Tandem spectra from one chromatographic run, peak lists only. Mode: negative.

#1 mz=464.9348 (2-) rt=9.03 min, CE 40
mz,intensity
66.8070,2
78.9579,2
140.0108,1
214.0475,2
218.3559,2
267.2330,100
267.3020,1
268.2361,13

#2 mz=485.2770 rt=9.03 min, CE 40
mz,intensity
53.9195,3
72.9144,2
77.9823,2
78.9577,4
79.9560,7
96.9588,54
117.9396,3
255.2229,3
315.6623,2
401.7913,3
485.2784,100

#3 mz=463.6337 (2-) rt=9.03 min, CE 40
mz,intensity
66.8070,1
78.9577,2
140.0108,1
214.0479,2
267.1626,1
267.2330,100

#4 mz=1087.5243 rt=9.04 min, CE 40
mz,intensity
78.9577,6
140.0107,2
196.0382,2
214.0479,2
250.7170,2
264.8854,1
267.2327,100
268.2366,4
464.2776,40
465.2833,3
532.2659,16
536.5726,2
951.5421,10
993.0747,2

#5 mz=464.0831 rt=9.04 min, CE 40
mz,intensity
78.9577,3
140.0099,1
214.0475,2
217.9967,2
267.1626,1
267.2330,100
268.2357,1

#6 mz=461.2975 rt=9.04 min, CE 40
mz,intensity
79.3336,10
86.6307,9
103.8328,10
197.1337,12
218.4909,17
218.5121,100
303.4563,14
440.9986,10

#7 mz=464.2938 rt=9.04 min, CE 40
mz,intensity
78.9578,3
140.0105,1
214.0479,2
267.2333,100
268.2365,5

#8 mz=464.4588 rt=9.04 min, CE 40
mz,intensity
78.9579,4
140.0104,1
196.0374,1
214.0482,2
267.2334,100
267.3032,1
268.2364,9

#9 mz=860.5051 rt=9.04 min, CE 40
mz,intensity
65.9233,2
66.9447,3
78.9580,4
105.1337,3
205.0977,3
214.0479,4
227.2011,37
267.2328,100
268.2361,4
395.2205,21
464.2781,62
522.4009,3
542.0799,4
560.8851,3
696.6633,5
696.7841,5

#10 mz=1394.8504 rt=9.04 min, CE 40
mz,intensity
140.0099,1
192.2023,1
214.0472,2
267.2330,100
268.2361,3
299.2731,1
464.2003,1
464.2780,69
464.3541,3
465.2817,3
496.7968,1
751.2214,1
953.0418,1

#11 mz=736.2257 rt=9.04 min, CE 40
mz,intensity
75.9581,4
78.9578,6
112.9845,27
120.8648,4
206.2411,4
224.8481,7
267.2328,100
305.3043,4
447.9506,4
464.2767,32
532.2656,32

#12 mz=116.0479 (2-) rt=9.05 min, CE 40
mz,intensity
99.9246,100
100.9247,5
218.4812,3
218.5020,5
218.5229,3

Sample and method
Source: Edwardsiella tarda
MS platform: Agilent 6470A
Medium: M9 minimal medium
Strain: ATCC 15947
Treatment: exogenous L-arginine
Time: 5 h
Material: Bacterial cells
Sample: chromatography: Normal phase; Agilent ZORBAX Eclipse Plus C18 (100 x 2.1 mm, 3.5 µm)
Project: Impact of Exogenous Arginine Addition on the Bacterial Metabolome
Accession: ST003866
